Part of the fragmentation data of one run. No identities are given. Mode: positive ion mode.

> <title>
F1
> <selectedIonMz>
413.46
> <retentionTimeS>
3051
|mass/charge|RelativeIntensity|
|:---|:---|
|170.9442|8|
|188.9888|9|
|216.8620|3|
|218.9188|4|
|296.9162|4|
|301.1350|100|
|302.2068|17|
|344.8541|15|
|352.8594|7|
|354.9300|4|

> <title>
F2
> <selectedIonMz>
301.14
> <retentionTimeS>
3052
|mass/charge|RelativeIntensity|
|:---|:---|
|152.8308|1|
|170.9958|100|
|171.8903|9|
|189.0131|100|
|190.0338|12|
|272.9326|2|

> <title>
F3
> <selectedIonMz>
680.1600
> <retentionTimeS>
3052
|mass/charge|RelativeIntensity|
|:---|:---|
|542.7361|7|
|544.8045|8|
|562.7371|6|
|610.7465|13|
|612.7775|9|
|620.7725|4|
|622.8279|4|
|661.3807|8|
|662.6841|14|
|663.4671|100|

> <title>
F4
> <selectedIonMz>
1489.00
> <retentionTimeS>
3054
|mass/charge|RelativeIntensity|
|:---|:---|
|1381.8344|16|
|1388.2988|8|
|1445.2919|8|
|1448.8846|34|
|1460.0568|100|
|1462.5529|10|
|1463.6368|40|
|1464.6232|7|
|1465.5189|14|
|1471.6093|8|

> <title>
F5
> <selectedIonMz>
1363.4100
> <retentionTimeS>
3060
|mass/charge|RelativeIntensity|
|:---|:---|
|631.1879|11|
|874.8408|11|
|1293.8938|17|
|1300.5538|13|
|1310.1472|13|
|1333.2601|18|
|1336.7488|17|
|1339.0072|19|
|1340.0322|100|
|1344.8484|11|

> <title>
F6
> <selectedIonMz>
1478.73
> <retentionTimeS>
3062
|mass/charge|RelativeIntensity|
|:---|:---|
|1283.5968|8|
|1386.6019|11|
|1402.7891|8|
|1420.0577|100|
|1425.7023|32|
|1436.6981|30|
|1439.5791|61|
|1442.9620|44|
|1451.4109|80|
|1456.8890|11|

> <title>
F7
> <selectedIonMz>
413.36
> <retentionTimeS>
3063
|mass/charge|RelativeIntensity|
|:---|:---|
|170.9686|7|
|189.0344|11|
|216.9911|4|
|294.9746|4|
|296.8498|4|
|301.1475|100|
|302.2254|15|
|344.8456|13|
|352.8495|7|
|354.7387|4|

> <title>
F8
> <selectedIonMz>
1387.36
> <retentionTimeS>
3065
|mass/charge|RelativeIntensity|
|:---|:---|
|1092.3251|30|
|1111.6486|24|
|1160.6244|27|
|1266.0281|17|
|1311.3541|27|
|1323.9740|16|
|1351.5874|41|
|1358.7882|100|
|1364.5820|57|
|1368.9362|16|

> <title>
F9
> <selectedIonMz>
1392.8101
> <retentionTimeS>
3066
|mass/charge|RelativeIntensity|
|:---|:---|
|1021.3546|11|
|1211.3247|57|
|1335.5972|34|
|1347.8376|25|
|1350.1769|41|
|1351.6155|63|
|1354.2738|100|
|1355.1948|18|
|1365.8274|18|
|1367.7338|11|

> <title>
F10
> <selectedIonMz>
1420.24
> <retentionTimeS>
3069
|mass/charge|RelativeIntensity|
|:---|:---|
|1251.2859|8|
|1299.9014|9|
|1328.3524|7|
|1355.6996|35|
|1377.9412|9|
|1384.7574|100|
|1394.3993|46|
|1399.9347|8|
|1400.5455|9|
|1401.4042|15|

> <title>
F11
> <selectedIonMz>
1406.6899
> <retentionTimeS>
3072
|mass/charge|RelativeIntensity|
|:---|:---|
|1200.5796|9|
|1223.7841|15|
|1236.3839|48|
|1246.3079|10|
|1305.3008|100|
|1336.4777|16|
|1368.9446|12|
|1370.1437|11|
|1373.0754|24|
|1381.4285|38|

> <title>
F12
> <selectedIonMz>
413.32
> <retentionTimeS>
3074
|mass/charge|RelativeIntensity|
|:---|:---|
|170.9872|10|
|188.8962|10|
|216.8754|4|
|294.9126|4|
|296.8870|3|
|301.1368|100|
|302.2228|15|
|344.7939|12|
|352.8862|7|
|354.8210|5|

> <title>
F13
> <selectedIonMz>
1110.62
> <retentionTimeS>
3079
|mass/charge|RelativeIntensity|
|:---|:---|
|973.4053|47|
|1043.0178|86|
|1049.0850|53|
|1055.3879|77|
|1063.4427|64|
|1064.5898|56|
|1075.5803|58|
|1080.4908|59|
|1086.1086|56|
|1092.6904|100|

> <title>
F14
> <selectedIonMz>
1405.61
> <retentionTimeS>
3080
|mass/charge|RelativeIntensity|
|:---|:---|
|1062.4724|17|
|1254.1101|19|
|1344.3365|24|
|1358.3433|17|
|1362.4174|41|
|1365.4082|23|
|1377.3492|100|
|1378.0806|86|
|1382.1506|97|
|1383.0785|32|

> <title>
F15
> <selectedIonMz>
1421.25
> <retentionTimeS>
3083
|mass/charge|RelativeIntensity|
|:---|:---|
|1190.1079|11|
|1222.5833|13|
|1314.8571|11|
|1374.1187|10|
|1382.9473|100|
|1389.6865|47|
|1391.7297|34|
|1396.2770|27|
|1397.1281|19|
|1404.0762|16|

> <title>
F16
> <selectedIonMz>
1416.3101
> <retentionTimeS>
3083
|mass/charge|RelativeIntensity|
|:---|:---|
|1250.2642|23|
|1357.7576|82|
|1361.1547|73|
|1377.3655|40|
|1378.9644|100|
|1379.9087|71|
|1382.4336|80|
|1387.7284|39|
|1393.8844|24|
|1400.5891|25|

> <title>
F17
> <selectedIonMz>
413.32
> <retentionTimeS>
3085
|mass/charge|RelativeIntensity|
|:---|:---|
|171.0003|8|
|189.0317|10|
|216.9097|4|
|218.9448|4|
|301.1206|100|
|302.2378|16|
|344.8522|14|
|352.9265|4|
|354.9389|4|
|395.1787|4|

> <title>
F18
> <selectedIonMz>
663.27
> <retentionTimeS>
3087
|mass/charge|RelativeIntensity|
|:---|:---|
|292.2353|2|
|495.3207|7|
|525.5343|2|
|551.3668|40|
|606.8203|11|
|607.4803|100|
|618.1650|1|

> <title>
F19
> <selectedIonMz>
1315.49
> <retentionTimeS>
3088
|mass/charge|RelativeIntensity|
|:---|:---|
|929.6685|23|
|1098.2957|17|
|1186.3214|14|
|1222.1260|17|
|1268.2710|20|
|1281.1182|52|
|1286.2631|100|
|1289.4590|21|
|1295.6884|23|
|1302.2817|46|

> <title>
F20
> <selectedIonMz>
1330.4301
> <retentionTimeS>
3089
|mass/charge|RelativeIntensity|
|:---|:---|
|1006.3468|15|
|1167.5581|25|
|1202.6890|16|
|1205.3612|15|
|1228.4862|21|
|1257.7693|23|
|1259.9866|23|
|1267.7927|18|
|1293.4509|30|
|1297.7716|100|

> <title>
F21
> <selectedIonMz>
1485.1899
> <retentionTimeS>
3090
|mass/charge|RelativeIntensity|
|:---|:---|
|1207.5347|35|
|1382.1187|9|
|1397.4471|22|
|1417.2373|35|
|1432.9408|100|
|1449.1348|42|
|1453.1962|91|
|1453.9984|28|
|1457.6400|13|
|1464.2582|35|

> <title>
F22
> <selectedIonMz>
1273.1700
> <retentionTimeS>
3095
|mass/charge|RelativeIntensity|
|:---|:---|
|882.0217|55|
|986.5940|92|
|1029.9695|47|
|1170.1379|47|
|1170.8828|64|
|1219.2250|100|
|1237.4558|47|
|1238.6304|84|
|1249.6746|53|
|1250.5039|52|

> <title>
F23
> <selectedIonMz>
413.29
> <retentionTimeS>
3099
|mass/charge|RelativeIntensity|
|:---|:---|
|170.8750|7|
|189.0204|10|
|218.9853|4|
|276.8477|4|
|296.8902|4|
|301.1590|100|
|302.2297|16|
|344.8701|14|
|352.8622|7|
|354.9183|5|

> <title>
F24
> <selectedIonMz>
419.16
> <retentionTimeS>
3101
|mass/charge|RelativeIntensity|
|:---|:---|
|126.9734|39|
|148.8934|91|
|274.7540|100|
|282.7791|39|
|293.0133|52|
|300.9635|11|
|350.7271|36|
|351.8838|15|
|360.8233|13|
|401.0793|9|

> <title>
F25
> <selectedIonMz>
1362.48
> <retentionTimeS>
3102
|mass/charge|RelativeIntensity|
|:---|:---|
|948.6437|31|
|1017.3048|37|
|1201.3480|100|
|1253.6250|66|
|1292.4102|47|
|1313.4426|70|
|1332.9146|87|
|1334.3634|41|
|1335.5483|57|
|1337.4149|51|

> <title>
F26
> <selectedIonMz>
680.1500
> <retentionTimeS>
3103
|mass/charge|RelativeIntensity|
|:---|:---|
|542.6744|10|
|544.7707|10|
|552.7626|6|
|562.5693|7|
|610.6883|12|
|611.9110|6|
|612.6760|12|
|661.4670|9|
|662.8563|15|
|663.5204|100|

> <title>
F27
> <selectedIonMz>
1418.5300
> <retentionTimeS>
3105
|mass/charge|RelativeIntensity|
|:---|:---|
|1012.0322|66|
|1307.6522|42|
|1373.1809|60|
|1377.9233|49|
|1378.5602|11|
|1379.6345|27|
|1386.8323|57|
|1390.5907|100|
|1394.4630|15|
|1399.3170|14|

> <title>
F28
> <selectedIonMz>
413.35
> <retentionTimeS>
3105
|mass/charge|RelativeIntensity|
|:---|:---|
|170.8896|9|
|188.9920|10|
|216.9357|5|
|218.9840|3|
|296.8841|3|
|301.1244|100|
|302.2228|13|
|344.8427|14|
|352.8597|6|
|354.9030|4|

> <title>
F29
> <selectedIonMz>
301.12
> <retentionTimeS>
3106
|mass/charge|RelativeIntensity|
|:---|:---|
|170.9653|80|
|171.9375|10|
|189.0002|100|
|189.9928|5|

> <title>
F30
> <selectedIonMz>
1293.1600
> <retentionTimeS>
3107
|mass/charge|RelativeIntensity|
|:---|:---|
|1222.0424|30|
|1224.8357|31|
|1245.0366|39|
|1246.1426|27|
|1260.6859|30|
|1262.1055|55|
|1265.7605|34|
|1273.5391|50|
|1274.6866|100|
|1281.7635|41|

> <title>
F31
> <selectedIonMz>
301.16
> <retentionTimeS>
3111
|mass/charge|RelativeIntensity|
|:---|:---|
|153.0906|1|
|171.0153|84|
|171.8893|7|
|188.9409|100|
|190.0336|13|
|229.0971|1|

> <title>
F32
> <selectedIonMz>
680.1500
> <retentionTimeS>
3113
|mass/charge|RelativeIntensity|
|:---|:---|
|542.6964|11|
|543.8192|4|
|544.8105|5|
|552.7013|5|
|562.7219|6|
|610.6787|14|
|612.7527|9|
|620.5782|4|
|661.0482|8|
|663.3183|100|

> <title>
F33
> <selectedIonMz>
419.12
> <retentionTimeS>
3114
|mass/charge|RelativeIntensity|
|:---|:---|
|126.8908|48|
|148.9049|97|
|274.2225|13|
|274.8757|100|
|281.8691|11|
|282.8789|27|
|293.0257|60|
|300.8178|12|
|350.8230|31|
|351.8970|13|

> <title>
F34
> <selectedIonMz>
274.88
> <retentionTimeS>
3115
|mass/charge|RelativeIntensity|
|:---|:---|
|90.9565|4|
|127.0174|45|
|149.0057|100|
|205.7897|16|

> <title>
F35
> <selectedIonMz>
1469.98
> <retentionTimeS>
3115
|mass/charge|RelativeIntensity|
|:---|:---|
|1352.5651|20|
|1359.6245|27|
|1399.5140|17|
|1400.1510|18|
|1404.7549|22|
|1420.4862|62|
|1424.1028|61|
|1429.5121|54|
|1443.1553|100|
|1444.6415|42|

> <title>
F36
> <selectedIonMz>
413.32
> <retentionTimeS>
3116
|mass/charge|RelativeIntensity|
|:---|:---|
|171.0222|8|
|189.0216|8|
|216.9230|5|
|218.8391|5|
|296.8902|3|
|301.1375|100|
|302.1465|15|
|344.8651|13|
|352.8373|4|
|354.9087|3|

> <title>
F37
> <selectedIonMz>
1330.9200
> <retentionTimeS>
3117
|mass/charge|RelativeIntensity|
|:---|:---|
|1254.9194|34|
|1279.7825|42|
|1280.5747|28|
|1283.4639|49|
|1284.8696|35|
|1295.8182|26|
|1301.9545|100|
|1305.6064|44|
|1306.2905|61|
|1311.3962|44|

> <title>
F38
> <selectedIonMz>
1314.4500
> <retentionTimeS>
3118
|mass/charge|RelativeIntensity|
|:---|:---|
|1005.6791|21|
|1226.2794|20|
|1244.4226|20|
|1266.1873|22|
|1267.7427|27|
|1278.9570|21|
|1282.0957|22|
|1289.9701|100|
|1297.4192|22|
|1307.3578|19|

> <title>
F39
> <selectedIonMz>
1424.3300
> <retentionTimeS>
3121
|mass/charge|RelativeIntensity|
|:---|:---|
|1021.1207|15|
|1058.5413|11|
|1307.9570|29|
|1309.2535|12|
|1337.3159|28|
|1390.4510|51|
|1394.6815|18|
|1395.9474|24|
|1399.0074|100|
|1422.0142|24|

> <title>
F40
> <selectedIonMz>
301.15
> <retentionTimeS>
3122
|mass/charge|RelativeIntensity|
|:---|:---|
|153.1644|2|
|170.9069|100|
|172.0269|14|
|188.9404|97|
|189.9326|7|

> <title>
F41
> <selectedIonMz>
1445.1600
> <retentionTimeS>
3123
|mass/charge|RelativeIntensity|
|:---|:---|
|1279.3636|8|
|1343.7728|8|
|1366.2102|10|
|1370.7330|8|
|1374.9989|26|
|1385.0844|13|
|1404.1042|100|
|1420.0624|11|
|1421.3309|9|
|1425.6532|14|

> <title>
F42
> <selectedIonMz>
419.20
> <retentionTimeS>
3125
|mass/charge|RelativeIntensity|
|:---|:---|
|126.9738|46|
|148.9981|89|
|274.2347|14|
|274.8605|100|
|282.7797|28|
|293.0309|53|
|300.8635|13|
|350.8497|30|
|351.8979|14|
|360.8640|10|

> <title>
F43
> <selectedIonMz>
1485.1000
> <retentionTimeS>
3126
|mass/charge|RelativeIntensity|
|:---|:---|
|633.9945|12|
|1207.5581|21|
|1346.9546|15|
|1391.7689|20|
|1428.3538|16|
|1431.6573|22|
|1433.7775|13|
|1436.0944|11|
|1460.0814|100|
|1467.2731|15|

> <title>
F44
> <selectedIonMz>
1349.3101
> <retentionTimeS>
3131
|mass/charge|RelativeIntensity|
|:---|:---|
|1219.4113|14|
|1233.1820|18|
|1267.5510|78|
|1281.6372|21|
|1302.7119|15|
|1312.0674|29|
|1313.3987|13|
|1324.3589|17|
|1326.3552|100|
|1332.7029|8|

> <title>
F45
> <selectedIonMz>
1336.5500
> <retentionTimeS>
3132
|mass/charge|RelativeIntensity|
|:---|:---|
|1113.5894|23|
|1215.0708|33|
|1218.4415|31|
|1285.3088|100|
|1290.4448|40|
|1295.7554|28|
|1302.4579|30|
|1308.1776|60|
|1312.2319|24|
|1317.8550|27|

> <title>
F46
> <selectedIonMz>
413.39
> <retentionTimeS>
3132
|mass/charge|RelativeIntensity|
|:---|:---|
|171.0078|8|
|188.9865|9|
|216.9701|4|
|218.8426|4|
|296.8436|4|
|301.1343|100|
|302.2159|15|
|344.8380|14|
|352.9441|4|
|354.9580|6|

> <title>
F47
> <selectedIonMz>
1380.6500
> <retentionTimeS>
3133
|mass/charge|RelativeIntensity|
|:---|:---|
|1094.7133|13|
|1174.5935|10|
|1242.4895|13|
|1310.8606|15|
|1314.4497|12|
|1332.9326|24|
|1334.2639|49|
|1336.0234|11|
|1348.4874|87|
|1356.0387|100|

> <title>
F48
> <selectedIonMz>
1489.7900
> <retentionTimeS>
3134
|mass/charge|RelativeIntensity|
|:---|:---|
|1273.5370|8|
|1303.2672|9|
|1362.9778|10|
|1363.9309|6|
|1383.2611|24|
|1420.2351|6|
|1440.1564|100|
|1449.7672|48|
|1453.6514|9|
|1457.5212|6|

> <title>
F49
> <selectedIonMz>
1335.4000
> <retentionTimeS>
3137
|mass/charge|RelativeIntensity|
|:---|:---|
|796.5001|13|
|1197.4172|17|
|1248.7959|16|
|1275.6787|11|
|1289.9835|11|
|1294.8567|18|
|1300.2332|12|
|1302.4869|18|
|1308.0608|30|
|1310.2952|100|

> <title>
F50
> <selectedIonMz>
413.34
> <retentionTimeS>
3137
|mass/charge|RelativeIntensity|
|:---|:---|
|170.9572|8|
|189.0101|8|
|216.9721|4|
|276.8740|3|
|296.7906|4|
|301.1052|100|
|302.2290|15|
|344.8073|17|
|352.8290|7|
|354.8946|7|

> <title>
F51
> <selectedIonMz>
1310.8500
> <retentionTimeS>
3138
|mass/charge|RelativeIntensity|
|:---|:---|
|823.3058|83|
|1208.3689|26|
|1221.8795|27|
|1241.1229|25|
|1255.6591|18|
|1276.2941|22|
|1284.0190|100|
|1286.1284|25|
|1289.9995|61|
|1298.5529|23|

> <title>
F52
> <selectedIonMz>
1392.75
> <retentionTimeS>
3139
|mass/charge|RelativeIntensity|
|:---|:---|
|655.1403|9|
|907.9677|8|
|1198.2517|17|
|1231.7717|11|
|1323.9755|19|
|1338.1980|9|
|1357.6945|73|
|1366.1661|79|
|1370.0834|100|
|1373.2896|18|

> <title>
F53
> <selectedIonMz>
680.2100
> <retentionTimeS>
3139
|mass/charge|RelativeIntensity|
|:---|:---|
|542.7738|8|
|543.7491|4|
|544.6970|8|
|552.7938|5|
|562.8455|5|
|610.7675|12|
|612.8301|9|
|661.3806|10|
|662.8329|15|
|663.4449|100|

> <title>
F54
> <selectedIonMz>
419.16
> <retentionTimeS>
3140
|mass/charge|RelativeIntensity|
|:---|:---|
|126.9529|43|
|148.9589|99|
|274.2032|18|
|274.9697|100|
|282.9050|32|
|292.9912|53|
|300.9929|15|
|350.8388|33|
|351.8549|10|
|360.9029|12|

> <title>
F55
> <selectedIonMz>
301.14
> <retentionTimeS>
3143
|mass/charge|RelativeIntensity|
|:---|:---|
|153.1410|1|
|170.8567|84|
|171.9852|11|
|189.0718|100|
|189.9230|6|

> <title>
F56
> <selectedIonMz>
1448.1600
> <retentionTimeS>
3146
|mass/charge|RelativeIntensity|
|:---|:---|
|901.2214|11|
|1179.2086|13|
|1243.3792|19|
|1319.6073|17|
|1384.5696|16|
|1396.8171|84|
|1410.6974|12|
|1420.2692|88|
|1422.8444|100|
|1424.8826|17|

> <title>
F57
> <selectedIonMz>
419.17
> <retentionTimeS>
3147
|mass/charge|RelativeIntensity|
|:---|:---|
|126.9362|32|
|148.9456|80|
|274.8312|100|
|282.8310|22|
|293.0451|43|
|300.8474|9|
|302.8857|8|
|350.8575|21|
|351.8901|8|
|360.8493|10|

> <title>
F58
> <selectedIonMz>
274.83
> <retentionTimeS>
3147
|mass/charge|RelativeIntensity|
|:---|:---|
|85.0365|15|
|90.9980|6|
|149.0057|100|
|160.9188|12|
|207.0972|34|

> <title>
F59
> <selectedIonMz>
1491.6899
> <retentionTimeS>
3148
|mass/charge|RelativeIntensity|
|:---|:---|
|1059.5115|8|
|1231.2729|9|
|1260.4253|9|
|1355.6721|9|
|1421.3519|21|
|1422.1619|12|
|1457.8167|100|
|1459.8839|9|
|1466.3125|63|
|1468.1967|11|

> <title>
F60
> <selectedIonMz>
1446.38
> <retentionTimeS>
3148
|mass/charge|RelativeIntensity|
|:---|:---|
|1366.3165|15|
|1369.6631|32|
|1376.1288|11|
|1387.8267|9|
|1401.0265|100|
|1405.1359|28|
|1411.8933|13|
|1419.8093|9|
|1421.3655|8|
|1429.0874|7|

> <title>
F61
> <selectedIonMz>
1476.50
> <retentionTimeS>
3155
|mass/charge|RelativeIntensity|
|:---|:---|
|1341.4865|9|
|1397.9590|8|
|1399.5844|10|
|1409.4747|13|
|1412.7296|9|
|1439.1290|8|
|1447.4349|8|
|1449.4873|100|
|1451.7762|79|
|1461.9036|10|

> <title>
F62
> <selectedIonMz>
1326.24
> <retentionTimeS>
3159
|mass/charge|RelativeIntensity|
|:---|:---|
|1205.9930|52|
|1209.7665|27|
|1215.2472|27|
|1222.5096|30|
|1267.3915|46|
|1290.6538|100|
|1292.2059|43|
|1298.4502|29|
|1302.3447|87|
|1307.2622|28|

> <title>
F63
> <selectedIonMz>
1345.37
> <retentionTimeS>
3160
|mass/charge|RelativeIntensity|
|:---|:---|
|662.8687|16|
|664.5654|14|
|1207.9398|17|
|1234.4983|15|
|1257.7603|23|
|1287.4629|100|
|1289.6226|17|
|1301.7274|18|
|1325.7556|20|
|1331.5962|17|

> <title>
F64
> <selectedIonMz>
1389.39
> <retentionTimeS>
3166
|mass/charge|RelativeIntensity|
|:---|:---|
|1022.5455|7|
|1086.9773|9|
|1232.6154|10|
|1329.7837|60|
|1333.6851|10|
|1350.6827|60|
|1354.1975|14|
|1359.6792|44|
|1364.3281|100|
|1370.3617|18|

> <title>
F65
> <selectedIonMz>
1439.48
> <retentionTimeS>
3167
|mass/charge|RelativeIntensity|
|:---|:---|
|1371.1343|13|
|1401.8206|77|
|1402.9889|54|
|1404.2306|90|
|1407.3086|85|
|1409.5621|65|
|1411.6738|71|
|1413.7230|68|
|1417.0765|100|
|1421.0260|25|

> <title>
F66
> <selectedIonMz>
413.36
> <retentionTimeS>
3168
|mass/charge|RelativeIntensity|
|:---|:---|
|170.9810|8|
|188.9630|10|
|216.9772|3|
|296.8926|3|
|301.1605|100|
|302.1383|15|
|344.8398|11|
|352.7704|5|
|354.9259|5|
|395.3371|3|

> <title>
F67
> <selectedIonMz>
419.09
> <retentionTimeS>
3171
|mass/charge|RelativeIntensity|
|:---|:---|
|127.0005|45|
|149.0034|100|
|274.2604|22|
|274.8813|90|
|281.9539|13|
|282.8463|37|
|293.0280|55|
|300.7784|14|
|350.8434|32|
|351.8438|13|

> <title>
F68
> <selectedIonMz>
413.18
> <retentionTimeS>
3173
|mass/charge|RelativeIntensity|
|:---|:---|
|170.9786|8|
|189.0161|10|
|216.9657|4|
|218.7822|3|
|296.9533|3|
|301.1152|100|
|302.2094|14|
|344.7896|15|
|352.7571|6|
|354.9692|5|

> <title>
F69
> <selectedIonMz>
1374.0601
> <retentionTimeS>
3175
|mass/charge|RelativeIntensity|
|:---|:---|
|919.1201|18|
|1163.4763|29|
|1166.1556|17|
|1229.7450|30|
|1237.2694|24|
|1327.0195|17|
|1350.9401|78|
|1351.5580|100|
|1355.1018|21|
|1361.9445|31|

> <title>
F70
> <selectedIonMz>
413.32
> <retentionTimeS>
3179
|mass/charge|RelativeIntensity|
|:---|:---|
|170.8805|9|
|189.0509|11|
|216.8035|4|
|296.8989|4|
|301.1511|100|
|302.2012|18|
|344.7191|14|
|352.8916|5|
|354.9234|4|
|395.1335|3|

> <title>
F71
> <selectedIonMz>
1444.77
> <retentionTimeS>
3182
|mass/charge|RelativeIntensity|
|:---|:---|
|1109.6179|16|
|1314.0820|34|
|1356.1655|77|
|1374.0403|18|
|1405.7798|17|
|1408.4844|19|
|1410.7506|17|
|1418.8245|100|
|1419.4707|42|
|1420.5294|60|

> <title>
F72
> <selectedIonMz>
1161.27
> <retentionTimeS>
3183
|mass/charge|RelativeIntensity|
|:---|:---|
|1024.5154|36|
|1033.3260|33|
|1055.5250|34|
|1062.6299|64|
|1091.5962|87|
|1125.7681|43|
|1134.8165|48|
|1143.5602|100|
|1144.7377|64|
|1150.3511|30|

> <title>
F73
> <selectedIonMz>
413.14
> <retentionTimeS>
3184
|mass/charge|RelativeIntensity|
|:---|:---|
|170.8799|8|
|189.0585|9|
|216.9799|6|
|276.8634|3|
|296.8807|3|
|301.1618|100|
|302.2365|14|
|344.8903|13|
|352.7848|6|
|354.8825|3|

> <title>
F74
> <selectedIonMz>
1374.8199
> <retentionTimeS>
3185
|mass/charge|RelativeIntensity|
|:---|:---|
|1120.0718|26|
|1237.4246|15|
|1246.7761|31|
|1294.1375|24|
|1321.5055|25|
|1328.3400|19|
|1332.6481|15|
|1345.8859|100|
|1355.2054|15|
|1357.8660|16|

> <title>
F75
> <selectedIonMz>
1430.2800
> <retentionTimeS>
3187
|mass/charge|RelativeIntensity|
|:---|:---|
|487.2553|8|
|1267.1929|8|
|1309.5292|8|
|1328.4780|16|
|1362.4338|21|
|1363.4250|10|
|1380.6697|8|
|1397.3311|100|
|1404.6976|63|
|1412.7574|16|

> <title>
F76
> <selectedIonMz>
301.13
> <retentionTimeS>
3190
|mass/charge|RelativeIntensity|
|:---|:---|
|170.9580|96|
|172.0352|3|
|189.0379|100|
|189.9594|13|

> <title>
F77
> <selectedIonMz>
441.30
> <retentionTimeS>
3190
|mass/charge|RelativeIntensity|
|:---|:---|
|258.9075|13|
|315.1548|100|
|316.1516|14|
|322.9723|16|
|324.8646|15|
|372.8944|30|
|380.8462|22|
|382.9129|27|
|384.2494|31|
|423.2040|13|

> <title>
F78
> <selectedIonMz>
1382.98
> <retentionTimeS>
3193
|mass/charge|RelativeIntensity|
|:---|:---|
|1246.4492|8|
|1279.8995|17|
|1307.3181|22|
|1333.6042|51|
|1336.3596|8|
|1346.1696|60|
|1351.3511|16|
|1354.5155|26|
|1358.0398|9|
|1359.1051|100|

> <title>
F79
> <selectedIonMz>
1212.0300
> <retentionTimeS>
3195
|mass/charge|RelativeIntensity|
|:---|:---|
|857.3020|66|
|858.1545|47|
|913.2767|100|
|914.4647|54|
|969.3042|94|
|1025.4397|49|
|1148.6335|64|
|1191.4353|43|
|1192.7013|41|
|1194.3625|48|

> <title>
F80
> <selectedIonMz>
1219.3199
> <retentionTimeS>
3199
|mass/charge|RelativeIntensity|
|:---|:---|
|946.5480|48|
|1082.5430|38|
|1150.3955|59|
|1155.3591|35|
|1173.2646|37|
|1181.9688|54|
|1183.5011|80|
|1185.4192|54|
|1200.3918|100|
|1201.2317|56|

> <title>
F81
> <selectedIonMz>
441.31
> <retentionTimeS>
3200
|mass/charge|RelativeIntensity|
|:---|:---|
|258.8543|13|
|315.1394|100|
|316.2018|27|
|322.8466|14|
|324.9423|25|
|372.8580|34|
|380.8584|20|
|382.9124|29|
|384.1609|42|
|423.1000|23|

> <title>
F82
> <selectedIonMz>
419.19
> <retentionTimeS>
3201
|mass/charge|RelativeIntensity|
|:---|:---|
|126.9533|38|
|148.9314|100|
|166.9395|8|
|275.0110|95|
|281.8103|8|
|282.7795|32|
|292.9754|42|
|300.8980|11|
|302.8679|9|
|350.8101|32|

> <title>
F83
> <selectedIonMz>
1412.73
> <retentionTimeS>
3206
|mass/charge|RelativeIntensity|
|:---|:---|
|1190.6235|18|
|1246.9790|25|
|1326.5793|16|
|1342.4604|33|
|1343.1161|51|
|1376.7609|16|
|1383.0410|100|
|1385.3468|16|
|1388.7596|23|
|1390.2303|51|

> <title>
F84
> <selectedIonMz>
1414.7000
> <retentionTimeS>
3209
|mass/charge|RelativeIntensity|
|:---|:---|
|1178.8145|10|
|1252.6501|16|
|1335.9731|17|
|1337.5258|14|
|1342.3442|11|
|1356.2351|11|
|1357.2588|11|
|1382.4121|21|
|1384.7296|97|
|1389.8899|100|

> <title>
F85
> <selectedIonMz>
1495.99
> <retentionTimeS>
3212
|mass/charge|RelativeIntensity|
|:---|:---|
|798.4218|16|
|1358.8967|26|
|1380.7800|14|
|1432.6747|84|
|1440.8304|84|
|1450.9403|100|
|1460.1305|47|
|1462.0424|61|
|1464.4122|27|
|1465.6418|28|

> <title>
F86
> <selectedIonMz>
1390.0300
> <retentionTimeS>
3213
|mass/charge|RelativeIntensity|
|:---|:---|
|1206.5289|90|
|1245.1672|100|
|1252.6888|70|
|1286.8501|77|
|1323.3188|45|
|1331.4617|48|
|1351.7509|48|
|1354.5776|59|
|1355.7311|86|
|1368.7344|60|

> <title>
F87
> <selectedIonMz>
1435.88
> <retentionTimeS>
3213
|mass/charge|RelativeIntensity|
|:---|:---|
|1332.5881|25|
|1335.7020|21|
|1388.5631|22|
|1395.8700|54|
|1401.6973|87|
|1405.1782|100|
|1406.1281|20|
|1409.7601|89|
|1411.9862|23|
|1417.8707|19|

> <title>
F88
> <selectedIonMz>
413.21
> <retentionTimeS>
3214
|mass/charge|RelativeIntensity|
|:---|:---|
|170.9741|8|
|188.9878|9|
|216.9108|4|
|218.9578|4|
|296.7337|4|
|301.1449|100|
|302.2451|14|
|328.9347|3|
|344.7592|15|
|352.7657|6|

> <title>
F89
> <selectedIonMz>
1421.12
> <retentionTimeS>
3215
|mass/charge|RelativeIntensity|
|:---|:---|
|1134.1946|13|
|1289.8422|9|
|1301.8226|11|
|1351.6621|9|
|1374.4310|26|
|1385.4587|9|
|1390.5839|21|
|1393.6696|29|
|1394.4241|74|
|1396.4323|100|

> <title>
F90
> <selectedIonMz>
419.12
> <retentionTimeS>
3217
|mass/charge|RelativeIntensity|
|:---|:---|
|126.9576|39|
|148.9380|100|
|274.2696|15|
|274.8702|99|
|282.9125|33|
|293.0170|50|
|302.8314|11|
|350.7923|36|
|351.8166|11|
|360.8859|14|

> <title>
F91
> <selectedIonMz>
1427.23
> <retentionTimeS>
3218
|mass/charge|RelativeIntensity|
|:---|:---|
|1221.0813|6|
|1331.9799|4|
|1349.2133|4|
|1369.6023|25|
|1380.9448|4|
|1382.6801|3|
|1400.8817|100|
|1402.3766|25|
|1406.0575|29|
|1406.8038|5|

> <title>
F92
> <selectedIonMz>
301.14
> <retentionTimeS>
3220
|mass/charge|RelativeIntensity|
|:---|:---|
|153.0548|2|
|170.9722|84|
|172.0410|10|
|188.9841|100|
|190.0624|10|

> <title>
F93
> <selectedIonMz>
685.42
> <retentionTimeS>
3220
|mass/charge|RelativeIntensity|
|:---|:---|
|266.9842|6|
|341.0168|43|
|342.1442|14|
|343.1339|5|
|355.0825|18|
|356.1351|8|
|358.6937|5|
|429.1165|100|
|430.1395|35|
|431.0496|17|

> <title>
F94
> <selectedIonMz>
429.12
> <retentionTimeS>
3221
|mass/charge|RelativeIntensity|
|:---|:---|
|341.0562|100|
|342.0422|25|
|358.6370|14|
|359.7071|3|

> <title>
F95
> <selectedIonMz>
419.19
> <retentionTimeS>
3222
|mass/charge|RelativeIntensity|
|:---|:---|
|127.0643|40|
|148.9394|93|
|274.8809|100|
|281.8918|7|
|282.8515|26|
|290.9178|9|
|293.0505|50|
|350.8282|31|
|358.9070|8|
|360.8136|12|

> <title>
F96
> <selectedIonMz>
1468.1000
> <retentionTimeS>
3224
|mass/charge|RelativeIntensity|
|:---|:---|
|1126.6128|31|
|1284.2980|12|
|1389.2642|12|
|1392.9674|17|
|1404.9935|68|
|1407.8973|13|
|1410.5923|18|
|1430.8651|100|
|1434.5601|64|
|1438.6881|34|

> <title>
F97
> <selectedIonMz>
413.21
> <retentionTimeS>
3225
|mass/charge|RelativeIntensity|
|:---|:---|
|170.9978|6|
|188.9757|9|
|216.8581|4|
|218.9353|4|
|276.8588|3|
|301.1068|100|
|302.2209|14|
|344.8627|11|
|352.8600|6|
|354.8912|5|

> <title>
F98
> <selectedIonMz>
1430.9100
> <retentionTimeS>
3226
|mass/charge|RelativeIntensity|
|:---|:---|
|1293.4946|13|
|1298.0159|9|
|1376.4069|8|
|1394.0953|7|
|1399.1953|13|
|1400.2482|57|
|1404.0002|100|
|1410.0414|19|
|1410.9711|8|
|1429.2870|7|

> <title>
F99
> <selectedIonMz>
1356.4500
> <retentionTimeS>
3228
|mass/charge|RelativeIntensity|
|:---|:---|
|1240.9769|16|
|1259.1689|35|
|1260.1096|28|
|1291.5442|28|
|1313.9771|31|
|1316.5215|100|
|1320.4508|85|
|1325.1322|22|
|1332.9689|80|
|1339.1713|27|

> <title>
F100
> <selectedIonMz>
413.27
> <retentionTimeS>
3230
|mass/charge|RelativeIntensity|
|:---|:---|
|171.0037|10|
|188.9315|14|
|216.9188|6|
|276.8777|4|
|301.0988|100|
|302.2095|17|
|344.8088|19|
|352.9333|5|
|354.8945|6|
|376.9874|4|

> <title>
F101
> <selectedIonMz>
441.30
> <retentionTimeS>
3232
|mass/charge|RelativeIntensity|
|:---|:---|
|315.1007|100|
|316.1926|19|
|322.8643|14|
|324.8635|12|
|354.7701|11|
|372.7223|42|
|380.8945|15|
|382.8913|21|
|384.1224|27|
|423.2298|21|

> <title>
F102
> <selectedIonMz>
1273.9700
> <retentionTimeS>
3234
|mass/charge|RelativeIntensity|
|:---|:---|
|845.3477|18|
|1105.9556|22|
|1136.2915|17|
|1152.7057|19|
|1179.2756|21|
|1228.8113|19|
|1238.2129|12|
|1248.0930|13|
|1253.2695|100|
|1255.0552|20|

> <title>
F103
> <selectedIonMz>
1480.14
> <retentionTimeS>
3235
|mass/charge|RelativeIntensity|
|:---|:---|
|832.3542|6|
|1057.2670|12|
|1342.3850|9|
|1411.2258|6|
|1433.9288|5|
|1441.3107|6|
|1451.0780|64|
|1451.9077|100|
|1458.1974|6|
|1463.2306|15|

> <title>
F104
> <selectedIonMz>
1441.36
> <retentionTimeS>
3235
|mass/charge|RelativeIntensity|
|:---|:---|
|1170.3151|29|
|1321.5420|20|
|1339.8114|24|
|1392.8348|73|
|1394.0959|41|
|1408.0714|28|
|1411.8170|31|
|1417.6256|100|
|1421.9434|28|
|1425.8651|52|

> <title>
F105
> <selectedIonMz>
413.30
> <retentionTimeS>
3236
|mass/charge|RelativeIntensity|
|:---|:---|
|171.0023|7|
|188.9256|9|
|294.8946|3|
|296.8974|3|
|301.1740|100|
|302.2029|15|
|328.8767|3|
|344.9070|10|
|352.9770|5|
|354.9301|5|

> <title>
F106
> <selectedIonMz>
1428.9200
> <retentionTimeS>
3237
|mass/charge|RelativeIntensity|
|:---|:---|
|514.0959|14|
|1065.8229|15|
|1149.2434|15|
|1166.5493|21|
|1269.8752|16|
|1331.5063|100|
|1383.2571|21|
|1401.9984|91|
|1404.8929|36|
|1412.4911|16|

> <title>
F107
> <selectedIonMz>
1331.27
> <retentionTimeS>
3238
|mass/charge|RelativeIntensity|
|:---|:---|
|1244.1179|21|
|1262.5365|17|
|1287.9731|14|
|1297.9275|32|
|1301.9456|16|
|1305.4233|100|
|1311.2269|16|
|1312.7246|35|
|1313.8909|19|
|1315.5278|15|

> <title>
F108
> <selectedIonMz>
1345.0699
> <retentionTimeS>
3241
|mass/charge|RelativeIntensity|
|:---|:---|
|664.3723|73|
|719.7791|57|
|1228.1904|59|
|1244.3560|70|
|1282.1742|100|
|1289.1581|63|
|1308.9349|81|
|1313.0139|64|
|1326.0920|75|
|1326.8267|87|

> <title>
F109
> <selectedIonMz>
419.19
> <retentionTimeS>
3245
|mass/charge|RelativeIntensity|
|:---|:---|
|126.9082|45|
|148.9282|100|
|274.3097|17|
|274.9914|87|
|282.9012|21|
|293.0251|47|
|300.9424|9|
|350.8824|33|
|351.8745|8|
|360.9024|9|

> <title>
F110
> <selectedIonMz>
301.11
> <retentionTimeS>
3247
|mass/charge|RelativeIntensity|
|:---|:---|
|153.1978|3|
|170.9095|94|
|172.0175|11|
|188.9140|100|
|189.9422|3|
|255.2237|2|

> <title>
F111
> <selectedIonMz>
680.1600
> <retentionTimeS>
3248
|mass/charge|RelativeIntensity|
|:---|:---|
|542.7892|10|
|544.7076|7|
|562.7859|5|
|564.6860|5|
|610.7630|11|
|612.7406|9|
|620.6754|5|
|660.8350|5|
|661.5632|5|
|663.3841|100|

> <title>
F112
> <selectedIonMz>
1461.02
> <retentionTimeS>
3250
|mass/charge|RelativeIntensity|
|:---|:---|
|835.4265|11|
|1202.0123|10|
|1345.6498|12|
|1359.8450|15|
|1399.9862|12|
|1424.2174|100|
|1425.7900|9|
|1427.6011|11|
|1436.9010|15|
|1441.3483|12|

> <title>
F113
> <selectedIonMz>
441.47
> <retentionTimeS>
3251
|mass/charge|RelativeIntensity|
|:---|:---|
|315.1238|100|
|322.8308|19|
|324.8611|14|
|326.8774|16|
|372.8426|41|
|380.9155|17|
|382.7989|38|
|384.0939|27|
|384.8987|27|
|423.0791|16|

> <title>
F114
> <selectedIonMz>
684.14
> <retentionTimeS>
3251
|mass/charge|RelativeIntensity|
|:---|:---|
|341.0393|49|
|342.1038|13|
|355.0405|22|
|429.0419|100|
|430.1322|26|
|546.7967|7|
|614.6556|7|
|616.6973|7|
|665.3224|9|
|666.4491|12|

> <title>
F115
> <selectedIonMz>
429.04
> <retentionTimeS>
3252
|mass/charge|RelativeIntensity|
|:---|:---|
|340.9992|100|
|342.0088|13|
|358.7090|13|
|359.7260|2|

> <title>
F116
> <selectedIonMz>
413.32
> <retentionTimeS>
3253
|mass/charge|RelativeIntensity|
|:---|:---|
|171.0111|8|
|189.0145|10|
|216.8885|4|
|218.8696|4|
|276.8336|3|
|301.1552|100|
|302.2018|18|
|344.7549|15|
|352.8188|7|
|354.8715|4|

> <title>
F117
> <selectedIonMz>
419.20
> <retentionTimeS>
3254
|mass/charge|RelativeIntensity|
|:---|:---|
|127.0170|37|
|149.0574|84|
|274.8077|100|
|282.8797|27|
|293.0406|39|
|300.9281|7|
|334.9642|8|
|350.9144|35|
|358.9776|8|
|361.0287|10|

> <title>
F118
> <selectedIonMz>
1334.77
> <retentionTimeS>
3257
|mass/charge|RelativeIntensity|
|:---|:---|
|1117.6079|44|
|1181.7384|43|
|1198.4158|68|
|1266.3129|100|
|1273.5085|54|
|1298.2129|60|
|1298.9672|58|
|1310.3353|47|
|1316.9813|47|
|1326.8423|58|

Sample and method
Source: Pelagomonas sp.
Instrument: LTQ XL
Preparation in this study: Total lipid extracts of phytoplankton cultures analysed by LC-MS on an LTQ XL in positive ion mode.
Method: LTQ XL, positive mode
Medium: iron-free medium
Strain: CCMP1756
Extract: total lipid extract
Project: Eukaryotic marine phytoplankton cultures total lipid extracts positive mode
MassIVE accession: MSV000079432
